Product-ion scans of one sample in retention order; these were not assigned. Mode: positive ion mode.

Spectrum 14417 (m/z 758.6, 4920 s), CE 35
251.8:16 282.1:15 313.0:11 373.1:23 398.5:16 416.2:11 417.9:13 422.7:11 431.5:14 435.5:11 455.8:23 464.9:10 478.4:8 479.4:21 500.2:9 548.0:23 559.6:10 578.6:12 579.8:16 591.9:8 593.3:16 629.6:11 673.8:11 687.5:18 693.4:8 694.5:14 699.9:10 712.2:59 714.5:10 720.3:14 722.6:10 724.4:13 730.3:12 737.3:25 740.2:100 741.1:9

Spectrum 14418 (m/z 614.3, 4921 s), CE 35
228.3:10 234.9:8 293.2:10 307.3:20 311.3:16 323.0:9 329.5:8 367.1:10 403.7:19 429.8:16 489.4:14 493.5:16 496.4:16 497.1:21 503.5:9 524.9:9 528.4:8 529.3:15 539.5:8 554.1:11 555.5:23 559.6:16 561.3:9 562.3:8 565.0:10 566.1:12 568.4:32 571.3:17 572.3:100 573.2:19 575.9:14 586.3:23 593.8:18 595.7:54 596.4:31 597.2:12

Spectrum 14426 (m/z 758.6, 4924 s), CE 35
243.2:11 261.2:25 399.2:9 402.3:11 419.4:52 420.1:16 433.3:16 440.3:33 451.3:10 477.2:28 479.9:26 489.3:13 496.5:11 561.5:17 566.3:17 575.7:11 578.1:19 610.1:12 611.2:16 643.5:19 666.6:11 679.7:9 686.8:9 687.6:36 696.2:16 697.4:30 699.5:15 701.6:45 717.1:38 722.7:33 723.4:22 726.1:13 735.0:27 739.7:100 740.6:76 742.4:17

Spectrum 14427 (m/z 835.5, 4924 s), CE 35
254.9:19 328.1:15 335.6:14 337.0:14 353.1:12 357.2:21 385.2:11 441.5:21 484.1:22 491.3:23 497.1:39 498.4:46 545.5:13 571.5:100 575.7:27 578.0:12 587.0:40 589.4:48 635.5:10 636.6:11 643.4:21 662.8:23 678.1:43 693.1:14 727.5:21 750.9:11 755.6:16 773.6:37 776.0:27 777.0:36 789.3:12 790.9:23 798.9:10 816.2:99 817.3:56 817.9:50

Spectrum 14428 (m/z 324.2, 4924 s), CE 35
268.1:100

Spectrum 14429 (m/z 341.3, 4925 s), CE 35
248.2:4 323.3:8 324.3:100

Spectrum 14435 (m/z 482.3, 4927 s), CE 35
184.1:41 464.4:100

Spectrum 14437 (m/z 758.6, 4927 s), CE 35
253.0:18 281.0:40 296.9:23 298.1:17 337.2:23 354.9:25 357.1:21 362.3:26 397.4:26 413.5:36 418.5:24 441.0:15 443.2:25 471.5:36 496.2:17 502.1:26 503.1:30 509.3:49 524.5:17 541.3:13 545.2:42 563.2:16 569.3:39 589.5:22 600.2:27 609.8:63 625.9:35 666.5:18 671.3:29 682.5:19 687.4:100 696.0:59 698.7:24 724.4:22 740.4:52 741.2:53

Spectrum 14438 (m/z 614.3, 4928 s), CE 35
181.0:14 187.1:25 193.2:13 377.7:22 381.2:14 383.4:34 384.3:16 420.3:33 421.4:13 425.3:25 435.7:15 453.2:16 456.2:18 479.8:19 497.1:28 499.4:13 512.4:19 521.5:18 539.7:17 545.0:20 553.5:22 555.1:43 556.4:40 558.1:13 567.8:28 572.3:88 573.2:26 576.0:16 578.5:30 579.3:29 595.4:31 596.3:100 597.2:51 600.1:15 604.8:55 611.1:14

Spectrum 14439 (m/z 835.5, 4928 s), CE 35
283.1:100 320.8:27 336.2:49 369.1:15 371.2:65 424.9:32 491.7:24 497.7:48 502.0:14 513.5:20 535.3:26 547.1:16 555.2:21 578.8:21 581.1:26 585.4:61 605.6:21 617.3:25 619.6:27 635.6:52 652.8:47 654.1:20 676.4:73 677.5:52 701.6:15 711.1:27 721.4:16 729.3:14 730.1:48 747.8:20 757.3:17 761.5:46 774.4:18 777.7:54 789.9:35 817.6:31

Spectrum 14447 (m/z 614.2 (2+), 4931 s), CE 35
309.5:8 311.3:14 312.1:13 347.2:9 351.2:22 377.1:10 381.2:14 391.3:13 409.4:11 414.8:12 441.4:23 450.2:8 452.3:27 454.4:10 455.5:19 469.6:15 483.5:16 494.5:15 522.8:18 524.4:16 527.8:15 537.5:11 539.6:13 553.1:30 555.4:45 556.7:16 561.6:18 568.4:46 570.4:33 572.4:94 573.1:21 577.7:12 585.5:14 587.8:13 591.0:24 596.4:100

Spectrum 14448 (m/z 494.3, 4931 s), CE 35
184.0:32 476.4:100

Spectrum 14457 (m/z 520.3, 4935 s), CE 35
184.0:100 502.4:58

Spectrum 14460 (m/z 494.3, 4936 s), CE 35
184.0:36 476.4:100

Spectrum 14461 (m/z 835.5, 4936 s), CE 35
305.6:16 309.2:31 311.0:14 327.1:35 351.3:44 358.9:28 381.7:51 385.2:18 403.2:26 423.5:48 431.3:34 479.6:39 497.5:29 498.2:56 506.6:16 515.3:19 533.5:54 539.4:15 565.4:18 567.0:28 605.2:32 617.2:35 619.0:22 641.3:30 655.9:22 705.6:42 729.9:65 737.4:27 763.3:23 769.5:14 789.3:22 801.4:28 807.9:26 811.6:42 817.2:100 835.6:27

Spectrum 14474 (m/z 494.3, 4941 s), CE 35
184.1:36 476.4:100

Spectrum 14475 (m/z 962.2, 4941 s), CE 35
359.2:15 401.3:21 429.2:25 433.1:25 475.4:13 495.2:28 501.4:48 579.4:44 594.4:31 603.3:29 615.9:16 619.4:24 629.8:39 634.4:21 654.3:15 663.6:16 666.4:10 697.2:20 759.5:24 761.5:38 771.6:14 794.3:51 818.5:59 831.7:60 843.7:19 873.3:62 883.7:14 888.7:44 899.7:27 908.4:80 918.3:74 935.6:42 937.5:100 943.6:90 944.7:30 949.9:12

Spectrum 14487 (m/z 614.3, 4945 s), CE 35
189.1:20 220.2:19 260.3:13 296.3:15 305.2:23 308.2:20 323.1:19 342.2:18 349.5:14 351.1:14 357.2:19 365.4:17 378.1:24 423.4:20 424.5:49 429.1:12 440.9:34 465.7:19 480.4:15 482.4:31 516.2:31 525.4:23 545.3:12 550.5:14 553.5:21 555.0:75 556.4:37 559.7:14 570.4:30 572.2:91 573.4:27 579.0:27 582.5:16 595.5:58 596.4:100 597.2:51

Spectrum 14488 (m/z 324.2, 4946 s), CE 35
268.1:100

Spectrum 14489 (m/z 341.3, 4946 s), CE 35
307.3:8 324.6:8 325.3:100

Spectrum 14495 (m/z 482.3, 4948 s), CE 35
184.0:34 464.4:100

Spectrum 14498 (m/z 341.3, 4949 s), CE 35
307.3:7 325.2:100

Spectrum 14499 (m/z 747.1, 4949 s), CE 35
260.3:40 266.0:42 295.7:42 361.5:33 433.2:73 442.5:41 445.0:35 455.0:27 489.3:31 490.3:33 495.4:36 525.4:39 547.3:45 550.1:27 595.2:41 617.6:45 623.6:35 625.3:28 629.1:63 638.4:42 651.5:45 663.5:31 665.4:33 673.4:29 685.9:61 686.9:31 688.3:52 689.8:28 700.4:32 703.5:43 711.2:36 717.0:75 719.6:48 728.4:100 729.3:35 737.7:50

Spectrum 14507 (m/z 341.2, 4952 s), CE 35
307.3:8 324.5:11 325.2:100

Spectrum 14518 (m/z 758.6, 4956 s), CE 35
251.2:27 267.2:27 281.1:28 308.2:48 417.2:35 430.5:18 456.7:28 467.5:21 482.1:20 484.3:18 496.5:43 540.8:43 549.1:27 555.4:30 559.4:60 568.1:27 578.2:35 604.7:22 608.9:19 610.2:26 615.9:18 637.5:28 654.2:43 654.9:29 666.3:33 668.6:39 687.5:18 690.3:21 693.9:20 695.7:29 699.6:44 711.9:24 718.1:24 720.7:27 723.2:21 740.4:100

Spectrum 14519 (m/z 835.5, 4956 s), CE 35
251.1:23 267.2:48 349.1:51 401.1:13 409.2:20 420.5:17 458.0:17 475.3:15 513.2:14 515.3:58 531.7:11 539.4:18 545.0:31 546.5:22 548.7:17 552.9:45 563.4:40 573.0:25 575.8:40 592.5:28 596.2:47 599.4:29 601.3:39 619.2:31 649.8:14 659.2:14 731.1:17 775.2:41 777.3:57 789.6:24 791.1:70 799.2:22 800.2:14 817.1:100 817.8:65 835.7:14

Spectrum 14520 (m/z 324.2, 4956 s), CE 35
268.1:100

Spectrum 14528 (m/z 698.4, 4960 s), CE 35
239.1:17 265.4:13 295.3:12 326.0:19 339.2:72 351.2:11 357.2:81 369.4:14 371.0:10 379.1:17 383.4:21 388.1:22 437.6:38 438.9:43 466.1:13 518.5:10 534.3:14 548.9:15 552.6:10 579.5:19 580.4:19 597.0:16 623.4:15 624.4:16 631.0:22 635.3:38 638.6:31 640.4:26 647.7:30 651.6:13 656.7:16 662.6:22 663.4:100 679.7:51 680.8:100 681.5:13

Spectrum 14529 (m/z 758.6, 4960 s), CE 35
270.0:26 288.2:12 292.1:19 298.9:13 325.4:28 326.8:41 338.4:16 345.5:24 379.2:12 397.5:25 408.4:27 416.4:14 429.0:13 441.1:17 471.3:11 478.4:18 502.9:10 517.4:30 520.0:14 579.7:11 596.4:59 600.4:41 619.0:16 624.4:24 626.3:28 663.2:56 666.3:13 669.8:42 670.7:23 678.5:14 680.4:19 698.8:15 722.0:14 727.1:11 740.4:100 752.3:25

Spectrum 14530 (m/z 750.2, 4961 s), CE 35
301.3:37 325.2:30 345.2:31 357.4:25 361.5:21 403.0:20 435.1:22 441.0:21 442.6:21 460.5:18 469.0:36 481.6:17 492.2:17 493.4:31 521.9:65 551.4:25 559.5:32 569.3:37 577.7:17 601.6:17 605.6:17 610.5:17 616.0:29 617.1:19 619.3:100 661.6:52 677.4:22 691.4:48 696.5:24 714.1:60 715.5:21 717.1:27 731.1:36 731.8:37 732.5:18 749.9:17

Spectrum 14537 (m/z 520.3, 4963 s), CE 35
184.1:47 502.4:100

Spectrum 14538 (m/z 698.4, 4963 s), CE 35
229.3:18 254.5:18 265.2:20 332.4:20 334.3:20 339.5:14 357.2:100 380.6:33 393.0:29 405.4:15 435.3:25 451.3:20 452.6:33 468.0:14 518.7:61 526.2:17 527.4:15 536.1:17 548.0:22 551.2:22 561.1:15 593.8:15 595.7:37 606.9:35 616.2:21 619.2:25 626.2:20 628.2:21 630.8:16 646.9:32 652.6:17 662.0:26 663.4:31 664.5:17 680.2:82 680.9:67

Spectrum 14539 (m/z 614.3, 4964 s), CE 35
251.2:14 251.9:14 277.3:15 278.1:17 294.9:23 307.2:17 343.3:16 379.2:13 380.7:17 385.7:23 390.5:30 393.1:12 395.7:19 408.1:35 421.4:15 452.5:24 453.1:25 466.4:15 481.4:25 482.6:22 509.3:21 523.4:16 540.3:41 546.5:12 555.3:36 565.3:23 567.3:27 571.7:36 572.5:88 573.4:54 578.1:47 579.1:33 584.6:27 596.0:100 597.0:60 604.8:13

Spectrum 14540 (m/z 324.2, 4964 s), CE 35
268.1:100

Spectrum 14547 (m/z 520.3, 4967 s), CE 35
184.0:37 502.4:100

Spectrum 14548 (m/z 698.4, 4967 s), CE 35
253.0:10 256.3:16 280.3:16 339.5:54 348.2:30 352.8:17 357.3:38 371.9:19 391.3:12 392.2:18 394.3:9 417.4:12 440.1:10 448.4:19 454.7:23 487.2:11 488.5:12 519.0:62 535.0:29 563.3:28 595.3:20 598.9:22 599.5:28 617.7:25 623.5:21 634.1:10 636.1:20 637.7:21 652.0:39 662.1:36 663.4:16 666.3:16 679.7:50 680.7:100 681.6:17 688.7:45

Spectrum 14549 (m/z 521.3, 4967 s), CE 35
184.0:53 185.0:11 502.4:45 503.4:100

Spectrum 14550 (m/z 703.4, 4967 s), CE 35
541.4:100 542.5:14

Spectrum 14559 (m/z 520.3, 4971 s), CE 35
184.0:38 502.4:100

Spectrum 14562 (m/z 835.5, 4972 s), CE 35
279.3:40 283.3:30 327.3:18 352.3:35 359.5:20 367.1:19 381.2:52 397.4:38 421.5:79 439.2:33 451.3:15 471.3:77 497.0:30 497.6:100 498.6:65 513.5:39 519.1:38 535.5:22 553.3:43 585.3:29 645.5:37 646.8:54 703.0:40 705.2:33 707.2:68 715.4:31 737.0:42 737.7:35 739.0:75 758.2:37 789.3:51 797.5:24 799.2:24 816.7:22 817.6:91 818.3:24

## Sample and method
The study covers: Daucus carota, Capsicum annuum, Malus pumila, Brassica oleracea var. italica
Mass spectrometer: LTQ-FT (Thermo Fisher Scientific)
Sample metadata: tissue: peeled fruit; isolate: KDRI2022_SE62_KP010; organism: Citrus unshiu
Data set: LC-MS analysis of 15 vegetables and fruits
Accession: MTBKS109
